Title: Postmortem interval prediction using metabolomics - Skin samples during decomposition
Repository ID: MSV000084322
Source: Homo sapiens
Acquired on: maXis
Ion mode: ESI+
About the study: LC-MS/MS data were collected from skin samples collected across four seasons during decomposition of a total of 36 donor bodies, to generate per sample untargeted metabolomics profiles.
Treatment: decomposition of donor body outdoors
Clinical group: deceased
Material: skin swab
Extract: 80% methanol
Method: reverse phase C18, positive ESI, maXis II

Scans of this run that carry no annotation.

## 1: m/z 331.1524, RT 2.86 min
145.052 <12%> | 149.060 <100%> | 151.073 <52%> | 152.078 <14%> | 163.083 <12%> | 189.086 <24%> | 190.098 <13%> | 221.052 <20%> | 223.076 <14%> | 227.112 <25%> | 253.089 <21%> | 253.128 <18%> | 255.098 <16%> | 270.089 <16%> | 277.126 <12%> | 285.113 <31%> | 286.117 <15%> | 287.056 <13%> | 287.125 <100%> | 313.111 <17%> | 313.136 <27%> | 331.150 <60%>

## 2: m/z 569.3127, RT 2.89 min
152.118 <10%> | 187.074 <14%> | 204.085 <11%> | 233.071 <11%> | 240.092 <8%> | 249.034 <9%> | 249.114 <46%> | 250.114 <28%> | 251.121 <12%> | 267.124 <12%> | 267.157 <11%> | 269.118 <10%> | 285.095 <10%> | 310.161 <9%> | 317.018 <8%> | 323.140 <14%> | 333.183 <8%> | 337.113 <15%> | 341.160 <8%> | 366.136 <9%> | 371.097 <11%> | 569.308 <100%>

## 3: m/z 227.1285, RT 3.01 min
99.048 <65%> | 105.036 <99%> | 109.091 <50%> | 109.106 <58%> | 121.091 <59%> | 126.097 <44%> | 127.083 <61%> | 127.094 <60%> | 133.102 <54%> | 135.068 <54%> | 135.080 <42%> | 139.075 <62%> | 149.037 <49%> | 151.112 <98%> | 163.137 <47%> | 171.102 <40%> | 173.132 <65%> | 209.090 <42%> | 209.154 <100%> | 210.153 <90%> | 211.078 <47%> | 211.133 <51%>

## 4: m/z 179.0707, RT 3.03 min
91.059 <6%> | 121.103 <3%> | 137.057 <4%> | 147.014 <3%> | 147.042 <9%> | 161.055 <15%> | 162.024 <4%> | 162.047 <3%> | 179.073 <100%>

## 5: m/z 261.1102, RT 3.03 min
83.049 <5%> | 99.108 <5%> | 109.106 <3%> | 129.074 <7%> | 137.096 <5%> | 151.111 <4%> | 161.064 <2%> | 165.093 <6%> | 181.063 <4%> | 185.051 <3%> | 189.101 <4%> | 209.139 <3%> | 222.086 <3%> | 225.094 <3%> | 225.115 <5%> | 225.159 <7%> | 227.133 <6%> | 243.129 <3%> | 243.161 <4%> | 245.104 <4%> | 245.156 <4%> | 261.110 <100%>

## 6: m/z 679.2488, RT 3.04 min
163.055 <2%> | 173.068 <2%> | 197.116 <3%> | 243.091 <3%> | 271.143 <3%> | 299.140 <2%> | 306.693 <3%> | 308.112 <2%> | 308.164 <2%> | 309.133 <2%> | 337.105 <47%> | 338.112 <13%> | 351.176 <3%> | 365.024 <5%> | 365.135 <100%> | 366.138 <20%> | 367.171 <5%> | 367.214 <3%> | 399.224 <3%> | 451.169 <5%>

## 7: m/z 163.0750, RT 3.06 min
91.052 <9%> | 104.987 <10%> | 154.514 <3%> | 163.073 <100%>

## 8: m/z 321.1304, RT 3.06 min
86.913 <21%> | 91.034 <27%> | 101.064 <21%> | 105.018 <17%> | 147.025 <26%> | 175.116 <16%> | 195.085 <24%> | 211.116 <17%> | 220.048 <30%> | 238.099 <26%> | 247.087 <23%> | 250.178 <23%> | 258.109 <17%> | 260.138 <20%> | 277.198 <20%> | 283.146 <24%> | 301.168 <34%> | 302.100 <22%> | 302.165 <29%> | 319.146 <25%> | 319.210 <16%> | 321.131 <100%>

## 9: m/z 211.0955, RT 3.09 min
98.982 <1%> | 103.056 <1%> | 105.034 <5%> | 109.062 <1%> | 121.065 <1%> | 123.079 <1%> | 149.057 <10%> | 150.066 <2%> | 161.999 <1%> | 167.024 <1%> | 168.074 <1%> | 178.057 <1%> | 193.094 <1%> | 193.158 <1%> | 211.093 <100%>

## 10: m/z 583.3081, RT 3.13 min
163.080 <4%> | 211.147 <6%> | 211.169 <5%> | 212.176 <4%> | 250.153 <3%> | 261.103 <3%> | 265.140 <6%> | 267.151 <12%> | 268.108 <4%> | 276.094 <3%> | 291.110 <3%> | 309.171 <3%> | 337.107 <11%> | 338.103 <4%> | 339.111 <5%> | 392.180 <3%> | 393.198 <4%> | 395.059 <3%> | 395.200 <100%> | 396.122 <6%> | 396.211 <29%> | 417.009 <3%>

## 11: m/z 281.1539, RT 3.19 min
95.092 <19%> | 107.051 <100%> | 121.104 <26%> | 133.064 <35%> | 137.060 <19%> | 137.094 <21%> | 139.109 <20%> | 143.076 <18%> | 145.075 <19%> | 149.083 <29%> | 159.116 <24%> | 187.106 <27%> | 188.086 <17%> | 245.129 <32%> | 248.220 <18%> | 259.076 <16%> | 261.206 <21%> | 265.248 <35%> | 267.050 <21%> | 279.128 <18%> | 279.176 <17%> | 281.157 <59%>

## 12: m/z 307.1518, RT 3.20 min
167.115 <6%> | 168.057 <11%> | 171.092 <6%> | 181.041 <7%> | 185.062 <9%> | 203.065 <9%> | 218.089 <7%> | 223.132 <8%> | 245.109 <6%> | 262.940 <6%> | 264.166 <7%> | 267.124 <7%> | 275.099 <9%> | 305.135 <8%> | 307.150 <100%>

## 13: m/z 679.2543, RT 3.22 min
81.037 <4%> | 111.075 <4%> | 167.106 <4%> | 181.020 <4%> | 201.139 <4%> | 221.084 <5%> | 286.114 <4%> | 335.179 <15%> | 337.104 <69%> | 338.107 <21%> | 339.175 <4%> | 341.173 <4%> | 349.178 <4%> | 351.146 <7%> | 363.162 <5%> | 365.088 <22%> | 365.138 <100%> | 366.137 <30%> | 367.123 <9%> | 367.197 <5%> | 369.209 <4%> | 382.196 <5%>

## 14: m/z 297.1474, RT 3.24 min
109.029 <44%> | 125.057 <46%> | 125.101 <57%> | 133.069 <100%> | 159.119 <38%> | 177.082 <51%> | 182.071 <43%> | 191.119 <36%> | 192.106 <39%> | 195.062 <57%> | 207.130 <34%> | 212.050 <41%> | 213.098 <72%> | 219.135 <36%> | 235.136 <42%> | 239.073 <44%> | 259.181 <36%> | 261.194 <35%> | 263.133 <38%> | 279.128 <83%> | 279.203 <46%> | 295.139 <36%>

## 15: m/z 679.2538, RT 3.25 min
121.065 <3%> | 177.099 <3%> | 178.098 <3%> | 193.124 <4%> | 195.108 <3%> | 247.057 <3%> | 252.161 <3%> | 290.178 <4%> | 307.137 <3%> | 335.178 <6%> | 337.104 <56%> | 338.109 <9%> | 339.078 <3%> | 351.191 <4%> | 365.135 <100%> | 365.190 <7%> | 366.138 <18%> | 366.185 <4%> | 367.137 <6%> | 367.214 <6%> | 395.207 <3%> | 495.085 <3%>

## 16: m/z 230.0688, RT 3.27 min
105.035 <100%> | 106.038 <12%> | 117.002 <5%> | 118.996 <5%> | 145.015 <7%> | 149.056 <30%> | 150.039 <6%> | 150.062 <28%> | 160.984 <5%> | 163.030 <14%> | 178.999 <9%> | 179.983 <6%> | 197.016 <24%> | 206.988 <4%> | 207.050 <9%> | 211.992 <7%> | 212.059 <4%> | 212.100 <13%> | 215.024 <26%> | 216.026 <5%> | 225.033 <6%> | 225.061 <18%>

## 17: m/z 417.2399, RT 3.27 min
105.037 <42%> | 131.031 <11%> | 133.078 <7%> | 149.061 <100%> | 150.013 <7%> | 150.065 <7%> | 166.996 <12%> | 167.055 <8%> | 167.077 <10%> | 173.061 <6%> | 181.025 <6%> | 181.077 <6%> | 199.097 <8%> | 211.094 <74%> | 230.095 <11%> | 233.036 <12%> | 233.079 <68%> | 234.080 <20%> | 235.078 <9%> | 265.790 <7%> | 299.174 <8%> | 415.187 <10%>

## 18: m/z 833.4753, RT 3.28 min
103.039 <3%> | 105.071 <3%> | 167.089 <3%> | 169.081 <3%> | 175.105 <4%> | 177.114 <3%> | 196.102 <3%> | 197.138 <4%> | 209.114 <4%> | 239.126 <4%> | 245.149 <3%> | 246.158 <3%> | 273.149 <3%> | 278.140 <3%> | 299.160 <3%> | 306.191 <5%> | 307.195 <3%> | 464.165 <4%> | 495.970 <3%> | 533.096 <3%> | 547.142 <4%> | 833.478 <100%>

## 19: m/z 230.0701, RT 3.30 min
105.004 <8%> | 105.035 <100%> | 106.033 <29%> | 145.011 <11%> | 149.061 <42%> | 150.049 <12%> | 150.068 <51%> | 151.066 <14%> | 160.967 <16%> | 160.992 <23%> | 179.000 <31%> | 181.037 <29%> | 197.015 <54%> | 207.055 <19%> | 211.096 <24%> | 212.076 <11%> | 212.100 <52%> | 215.023 <87%> | 216.030 <25%> | 219.023 <10%> | 225.065 <11%> | 230.069 <65%>

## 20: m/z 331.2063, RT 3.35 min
95.057 <16%> | 105.032 <7%> | 125.078 <17%> | 125.097 <10%> | 143.108 <10%> | 149.058 <100%> | 150.070 <22%> | 151.074 <6%> | 173.087 <8%> | 173.128 <6%> | 215.021 <9%> | 226.142 <10%> | 229.154 <13%> | 255.110 <11%> | 265.071 <7%> | 295.106 <8%> | 297.180 <8%> | 297.214 <6%> | 313.104 <9%> | 315.115 <30%> | 329.164 <12%> | 331.207 <92%>

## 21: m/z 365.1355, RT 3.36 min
90.055 <2%> | 93.070 <3%> | 141.056 <2%> | 167.051 <2%> | 169.126 <2%> | 176.996 <2%> | 220.061 <2%> | 233.023 <2%> | 233.071 <4%> | 234.075 <2%> | 243.137 <2%> | 249.094 <2%> | 251.124 <3%> | 267.159 <2%> | 309.176 <3%> | 330.032 <2%> | 338.139 <2%> | 345.195 <2%> | 349.216 <2%> | 351.181 <2%> | 363.178 <4%> | 365.135 <100%>

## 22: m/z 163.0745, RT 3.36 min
99.080 <7%> | 107.079 <10%> | 163.073 <100%>

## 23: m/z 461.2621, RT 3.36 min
88.966 <8%> | 89.057 <22%> | 131.069 <8%> | 132.043 <9%> | 133.034 <10%> | 133.087 <100%> | 166.089 <12%> | 177.041 <9%> | 177.082 <14%> | 177.114 <63%> | 189.107 <8%> | 222.138 <7%> | 233.081 <50%> | 237.107 <8%> | 251.159 <62%> | 253.168 <9%> | 259.114 <9%> | 273.072 <9%> | 279.238 <8%> | 369.247 <9%> | 405.183 <9%> | 417.181 <8%>

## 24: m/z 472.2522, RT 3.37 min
89.060 <9%> | 131.094 <8%> | 133.080 <6%> | 166.095 <6%> | 177.115 <8%> | 178.117 <5%> | 211.102 <9%> | 229.954 <6%> | 233.051 <19%> | 233.082 <66%> | 233.126 <5%> | 234.084 <9%> | 261.108 <100%> | 262.113 <13%> | 263.099 <6%> | 263.123 <16%> | 265.049 <5%> | 265.148 <13%> | 330.037 <7%> | 435.199 <11%> | 453.281 <6%> | 472.258 <36%>

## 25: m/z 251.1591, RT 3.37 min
107.087 <13%> | 109.101 <15%> | 137.098 <7%> | 167.151 <13%> | 173.126 <2%> | 177.094 <12%> | 207.137 <9%> | 234.118 <10%> | 249.158 <6%> | 251.160 <100%>

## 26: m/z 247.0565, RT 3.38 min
97.068 <7%> | 104.998 <8%> | 149.060 <75%> | 176.083 <38%> | 189.105 <26%> | 218.059 <28%> | 229.090 <36%> | 247.058 <100%>

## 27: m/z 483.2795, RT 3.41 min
133.087 <100%> | 144.076 <18%> | 160.992 <33%> | 165.058 <14%> | 177.118 <62%> | 195.126 <14%> | 213.097 <18%> | 232.122 <19%> | 233.086 <17%> | 249.047 <23%> | 255.154 <18%> | 257.026 <19%> | 257.116 <17%> | 275.073 <18%> | 293.170 <15%> | 301.104 <18%> | 364.940 <16%> | 365.122 <37%> | 366.133 <22%> | 383.130 <50%> | 384.011 <16%> | 481.222 <26%>

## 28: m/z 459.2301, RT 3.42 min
111.047 <21%> | 125.050 <18%> | 167.111 <18%> | 187.066 <19%> | 189.973 <18%> | 210.122 <16%> | 219.104 <27%> | 233.017 <39%> | 233.053 <50%> | 233.082 <100%> | 241.173 <16%> | 243.076 <18%> | 247.025 <16%> | 247.093 <22%> | 249.152 <71%> | 250.137 <17%> | 251.114 <17%> | 257.074 <16%> | 265.093 <16%> | 267.046 <16%> | 313.052 <17%> | 321.008 <16%>

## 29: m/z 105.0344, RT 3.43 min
105.035 <100%>

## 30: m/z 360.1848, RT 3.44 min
105.033 <21%> | 106.036 <11%> | 134.101 <12%> | 160.122 <9%> | 162.045 <10%> | 163.038 <12%> | 163.052 <13%> | 163.078 <100%> | 164.077 <18%> | 165.093 <11%> | 179.051 <10%> | 179.112 <9%> | 187.087 <12%> | 269.059 <12%> | 271.154 <10%> | 283.125 <9%> | 306.225 <10%> | 309.225 <8%> | 325.201 <10%> | 341.158 <8%> | 351.100 <10%> | 358.093 <8%>

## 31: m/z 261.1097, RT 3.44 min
105.034 <3%> | 118.062 <5%> | 131.856 <2%> | 149.129 <6%> | 153.022 <7%> | 161.087 <9%> | 197.165 <3%> | 201.998 <7%> | 219.053 <7%> | 227.171 <4%> | 229.066 <6%> | 244.115 <5%> | 244.186 <1%> | 245.164 <6%> | 261.106 <100%>

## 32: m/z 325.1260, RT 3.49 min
99.047 <20%> | 111.123 <17%> | 137.055 <9%> | 139.073 <12%> | 165.076 <14%> | 172.091 <10%> | 173.099 <14%> | 179.088 <10%> | 197.103 <19%> | 216.095 <10%> | 262.043 <10%> | 267.169 <18%> | 283.254 <10%> | 285.101 <10%> | 285.282 <10%> | 289.198 <19%> | 297.098 <11%> | 301.092 <12%> | 301.141 <13%> | 323.055 <17%> | 323.148 <100%> | 323.186 <40%>

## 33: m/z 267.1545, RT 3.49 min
99.038 <11%> | 105.025 <12%> | 122.110 <11%> | 149.062 <16%> | 181.083 <16%> | 190.092 <10%> | 191.074 <8%> | 194.077 <8%> | 195.101 <12%> | 197.007 <14%> | 199.097 <7%> | 201.061 <10%> | 209.068 <9%> | 223.052 <16%> | 223.211 <15%> | 231.145 <8%> | 232.169 <7%> | 249.110 <7%> | 249.155 <6%> | 249.180 <12%> | 263.103 <11%> | 267.157 <100%>

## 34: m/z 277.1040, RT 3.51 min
105.034 <10%> | 143.100 <8%> | 155.082 <12%> | 175.106 <10%> | 191.092 <2%> | 199.095 <5%> | 210.075 <7%> | 215.032 <7%> | 215.160 <6%> | 227.142 <8%> | 267.061 <10%> | 275.119 <6%> | 277.101 <100%>

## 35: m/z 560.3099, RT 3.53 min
89.060 <24%> | 107.038 <26%> | 125.061 <26%> | 133.084 <43%> | 149.071 <23%> | 175.091 <28%> | 177.112 <58%> | 181.050 <28%> | 215.060 <22%> | 221.020 <26%> | 233.067 <65%> | 257.019 <25%> | 259.092 <27%> | 267.153 <37%> | 283.172 <25%> | 337.081 <43%> | 337.106 <100%> | 351.171 <57%> | 351.220 <29%> | 353.111 <25%> | 360.054 <23%> | 500.200 <26%>

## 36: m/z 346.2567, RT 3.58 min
95.087 <19%> | 113.062 <13%> | 113.097 <29%> | 127.080 <15%> | 137.054 <10%> | 142.122 <9%> | 155.068 <10%> | 155.095 <16%> | 155.110 <12%> | 163.082 <20%> | 164.078 <33%> | 173.118 <38%> | 174.120 <12%> | 196.136 <9%> | 197.138 <16%> | 223.142 <31%> | 225.047 <10%> | 267.056 <9%> | 293.212 <17%> | 311.181 <11%> | 328.232 <12%> | 346.255 <100%>

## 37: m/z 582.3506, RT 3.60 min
89.064 <28%> | 91.057 <33%> | 107.071 <20%> | 115.082 <24%> | 133.086 <92%> | 155.103 <40%> | 161.046 <22%> | 177.110 <100%> | 184.072 <20%> | 191.099 <31%> | 233.017 <21%> | 265.101 <20%> | 267.156 <54%> | 285.162 <22%> | 291.102 <25%> | 337.103 <36%> | 375.167 <26%> | 431.175 <21%> | 481.177 <24%> | 563.301 <20%> | 563.370 <20%> | 582.352 <21%>

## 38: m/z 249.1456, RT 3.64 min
99.055 <13%> | 129.052 <18%> | 149.064 <16%> | 173.095 <12%> | 176.988 <14%> | 183.019 <11%> | 197.015 <10%> | 207.105 <21%> | 230.066 <14%> | 249.143 <100%>

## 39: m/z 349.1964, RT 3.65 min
99.044 <14%> | 107.048 <10%> | 123.078 <13%> | 152.980 <11%> | 163.089 <10%> | 167.109 <11%> | 189.115 <11%> | 189.952 <9%> | 191.105 <11%> | 193.069 <14%> | 211.124 <9%> | 211.136 <14%> | 235.135 <10%> | 245.100 <29%> | 267.176 <13%> | 275.201 <10%> | 309.223 <10%> | 313.050 <10%> | 333.205 <20%> | 347.195 <10%> | 347.228 <13%> | 349.199 <100%>

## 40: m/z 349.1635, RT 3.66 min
139.009 <5%> | 139.069 <5%> | 179.109 <5%> | 191.036 <6%> | 195.015 <7%> | 209.134 <5%> | 233.193 <4%> | 245.155 <6%> | 248.007 <5%> | 275.182 <6%> | 285.004 <7%> | 285.060 <4%> | 287.099 <5%> | 288.166 <8%> | 293.196 <6%> | 295.220 <8%> | 304.091 <7%> | 331.214 <5%> | 333.169 <6%> | 335.374 <4%> | 347.139 <10%> | 349.166 <100%>

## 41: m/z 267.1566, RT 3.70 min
105.035 <46%> | 127.115 <44%> | 149.091 <33%> | 172.077 <31%> | 181.120 <29%> | 205.121 <41%> | 207.056 <34%> | 209.112 <87%> | 215.017 <31%> | 226.091 <26%> | 230.110 <57%> | 249.005 <35%> | 249.143 <100%> | 249.178 <50%> | 257.063 <31%> | 264.979 <38%> | 265.132 <53%> | 265.167 <28%>

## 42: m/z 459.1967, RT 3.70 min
89.063 <6%> | 118.092 <6%> | 131.074 <7%> | 133.066 <6%> | 160.991 <9%> | 181.040 <7%> | 183.034 <6%> | 188.103 <7%> | 190.107 <8%> | 197.094 <6%> | 219.061 <6%> | 233.013 <10%> | 233.076 <74%> | 234.079 <13%> | 235.088 <6%> | 249.111 <100%> | 250.118 <18%> | 255.088 <6%> | 283.077 <8%> | 456.181 <6%> | 457.189 <6%> | 457.218 <10%>

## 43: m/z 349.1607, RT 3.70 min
105.030 <20%> | 123.088 <16%> | 160.089 <17%> | 163.109 <12%> | 207.086 <11%> | 209.146 <13%> | 210.028 <13%> | 211.104 <14%> | 226.037 <17%> | 237.039 <11%> | 250.144 <16%> | 275.193 <10%> | 283.007 <13%> | 287.091 <16%> | 301.905 <11%> | 313.146 <12%> | 314.184 <17%> | 331.127 <19%> | 333.162 <10%> | 347.123 <12%> | 347.190 <17%> | 349.158 <100%>

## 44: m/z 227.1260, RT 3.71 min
91.044 <9%> | 99.049 <10%> | 105.034 <10%> | 107.088 <14%> | 109.091 <8%> | 111.085 <18%> | 123.080 <9%> | 127.075 <14%> | 127.115 <9%> | 135.113 <10%> | 142.020 <9%> | 145.098 <12%> | 149.061 <35%> | 153.043 <9%> | 153.129 <11%> | 163.113 <32%> | 181.118 <19%> | 185.113 <16%> | 186.957 <13%> | 191.138 <10%> | 211.088 <25%> | 227.124 <100%>

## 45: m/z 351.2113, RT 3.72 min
107.049 <5%> | 108.018 <5%> | 111.084 <5%> | 141.055 <5%> | 165.077 <4%> | 173.100 <4%> | 181.077 <5%> | 185.096 <5%> | 193.128 <6%> | 229.126 <5%> | 249.142 <5%> | 253.105 <4%> | 262.054 <7%> | 263.090 <4%> | 267.210 <4%> | 279.114 <6%> | 298.102 <5%> | 314.130 <7%> | 331.104 <6%> | 349.141 <12%> | 349.184 <19%> | 351.213 <100%>

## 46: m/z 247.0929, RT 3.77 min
104.063 <10%> | 105.074 <15%> | 147.066 <12%> | 203.055 <7%> | 203.122 <10%> | 211.130 <15%> | 211.180 <9%> | 220.074 <10%> | 221.065 <14%> | 237.022 <8%> | 237.062 <3%> | 242.107 <12%> | 247.092 <100%>

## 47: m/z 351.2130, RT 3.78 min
105.036 <2%> | 123.079 <2%> | 125.078 <2%> | 136.122 <2%> | 153.087 <3%> | 169.084 <2%> | 187.048 <1%> | 199.144 <2%> | 209.120 <3%> | 211.138 <2%> | 228.062 <1%> | 240.076 <1%> | 263.080 <1%> | 270.021 <1%> | 287.061 <1%> | 333.206 <3%> | 333.312 <1%> | 334.209 <2%> | 335.154 <1%> | 349.150 <7%> | 349.199 <13%> | 351.211 <100%>

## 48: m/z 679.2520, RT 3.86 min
101.064 <5%> | 151.072 <5%> | 167.106 <7%> | 173.116 <5%> | 175.107 <8%> | 193.099 <5%> | 201.109 <4%> | 209.150 <6%> | 281.172 <5%> | 334.130 <4%> | 335.172 <21%> | 337.105 <62%> | 338.104 <12%> | 351.215 <7%> | 363.179 <9%> | 365.058 <8%> | 365.135 <100%> | 365.188 <6%> | 366.078 <6%> | 366.136 <41%> | 367.228 <5%> | 475.256 <4%>

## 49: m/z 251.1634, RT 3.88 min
101.059 <8%> | 113.029 <4%> | 123.074 <6%> | 124.119 <4%> | 169.049 <4%> | 176.112 <7%> | 179.096 <4%> | 191.112 <9%> | 196.073 <5%> | 209.067 <5%> | 215.087 <6%> | 233.149 <4%> | 233.195 <5%> | 233.940 <3%> | 237.054 <3%> | 241.186 <4%> | 251.163 <100%>

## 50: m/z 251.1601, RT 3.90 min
101.024 <10%> | 187.132 <8%> | 191.110 <15%> | 217.027 <7%> | 251.163 <100%>

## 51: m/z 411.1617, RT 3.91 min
107.089 <3%> | 111.075 <3%> | 147.113 <3%> | 149.098 <3%> | 163.098 <3%> | 203.091 <3%> | 211.130 <5%> | 215.098 <3%> | 217.141 <3%> | 225.145 <3%> | 233.075 <4%> | 239.125 <4%> | 245.144 <3%> | 265.142 <3%> | 281.170 <3%> | 291.127 <8%> | 292.101 <4%> | 351.135 <16%> | 393.153 <3%> | 409.184 <7%> | 409.222 <7%> | 411.164 <100%>

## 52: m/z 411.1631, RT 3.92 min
109.063 <4%> | 112.079 <4%> | 131.040 <4%> | 131.081 <6%> | 172.137 <4%> | 183.086 <4%> | 193.127 <4%> | 231.079 <4%> | 247.112 <4%> | 251.120 <6%> | 257.034 <4%> | 291.110 <14%> | 292.125 <5%> | 339.160 <4%> | 351.135 <14%> | 351.242 <4%> | 352.157 <5%> | 407.972 <4%> | 409.168 <9%> | 409.229 <4%> | 409.274 <6%> | 411.161 <100%>

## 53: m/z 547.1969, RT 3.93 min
233.014 <2%> | 233.077 <14%> | 234.080 <3%> | 336.995 <2%> | 337.103 <100%> | 337.151 <3%> | 338.108 <20%> | 339.085 <3%> | 339.107 <3%>

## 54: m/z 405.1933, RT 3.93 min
89.060 <9%> | 99.037 <11%> | 151.078 <11%> | 163.077 <22%> | 177.114 <9%> | 191.107 <11%> | 199.127 <11%> | 222.077 <10%> | 227.126 <34%> | 228.131 <9%> | 233.077 <13%> | 235.114 <11%> | 241.136 <10%> | 245.122 <10%> | 249.113 <16%> | 251.135 <11%> | 269.146 <13%> | 290.135 <11%> | 319.187 <10%> | 385.219 <24%> | 403.178 <10%> | 405.194 <100%>

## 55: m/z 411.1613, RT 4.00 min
141.092 <4%> | 143.107 <4%> | 149.098 <8%> | 156.113 <5%> | 162.077 <6%> | 209.095 <5%> | 217.049 <12%> | 231.049 <5%> | 233.073 <6%> | 237.109 <4%> | 239.122 <4%> | 257.041 <5%> | 260.193 <4%> | 277.109 <4%> | 291.121 <8%> | 311.227 <5%> | 351.142 <23%> | 352.120 <6%> | 377.194 <4%> | 409.091 <5%> | 409.214 <10%> | 411.165 <100%>

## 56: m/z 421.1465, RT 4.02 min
145.062 <4%> | 149.042 <8%> | 163.074 <6%> | 164.083 <4%> | 191.030 <4%> | 193.091 <4%> | 233.092 <4%> | 251.057 <4%> | 261.112 <15%> | 262.110 <3%> | 263.075 <3%> | 298.122 <3%> | 303.114 <4%> | 304.147 <4%> | 351.137 <4%> | 353.082 <4%> | 375.147 <4%> | 376.254 <4%> | 404.177 <5%> | 419.237 <12%> | 419.312 <4%> | 421.148 <100%>

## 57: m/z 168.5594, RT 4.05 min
93.063 <12%> | 93.074 <15%> | 99.040 <13%> | 105.033 <100%> | 106.031 <18%> | 107.034 <11%> | 123.085 <9%> | 125.098 <20%> | 166.055 <12%>

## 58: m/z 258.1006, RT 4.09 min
77.025 <10%> | 105.017 <10%> | 105.034 <46%> | 106.043 <16%> | 124.048 <10%> | 141.085 <11%> | 160.977 <23%> | 160.991 <17%> | 163.047 <12%> | 163.076 <83%> | 164.074 <39%> | 164.114 <10%> | 179.004 <33%> | 191.064 <20%> | 197.012 <51%> | 197.080 <21%> | 215.023 <100%> | 239.111 <13%> | 239.130 <11%> | 240.134 <40%> | 241.147 <17%> | 258.097 <90%>

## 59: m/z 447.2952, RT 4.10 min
109.093 <9%> | 117.079 <12%> | 163.070 <16%> | 167.109 <9%> | 182.221 <9%> | 185.072 <7%> | 202.165 <9%> | 239.129 <17%> | 261.091 <9%> | 261.110 <8%> | 291.100 <7%> | 291.154 <9%> | 329.130 <9%> | 335.135 <7%> | 394.263 <7%> | 401.252 <9%> | 411.264 <9%> | 412.246 <7%> | 423.182 <7%> | 445.242 <9%> | 445.279 <12%> | 447.291 <100%>

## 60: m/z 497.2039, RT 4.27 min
117.068 <2%> | 259.092 <100%> | 260.095 <17%> | 261.035 <3%> | 261.110 <91%> | 262.111 <10%> | 317.136 <3%> | 377.153 <3%> | 437.178 <7%> | 497.199 <35%>

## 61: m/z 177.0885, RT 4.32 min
157.024 <6%> | 177.086 <100%>

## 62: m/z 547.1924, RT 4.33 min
157.142 <4%> | 164.085 <4%> | 184.070 <3%> | 189.128 <4%> | 209.034 <3%> | 233.077 <15%> | 234.042 <3%> | 245.145 <3%> | 247.057 <3%> | 261.111 <10%> | 263.106 <4%> | 269.151 <3%> | 293.082 <4%> | 295.209 <4%> | 312.184 <3%> | 335.193 <3%> | 337.104 <100%> | 338.108 <31%> | 339.107 <4%> | 367.207 <4%> | 501.219 <4%> | 529.280 <4%>

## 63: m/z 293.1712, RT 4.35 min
106.040 <19%> | 123.046 <20%> | 132.084 <15%> | 167.110 <11%> | 175.110 <13%> | 177.088 <19%> | 179.149 <17%> | 182.072 <15%> | 215.120 <19%> | 220.182 <20%> | 221.049 <17%> | 231.124 <11%> | 235.131 <79%> | 236.134 <30%> | 237.139 <18%> | 240.175 <15%> | 274.208 <13%> | 275.083 <14%> | 275.166 <45%> | 277.222 <34%> | 291.200 <11%> | 293.168 <100%>
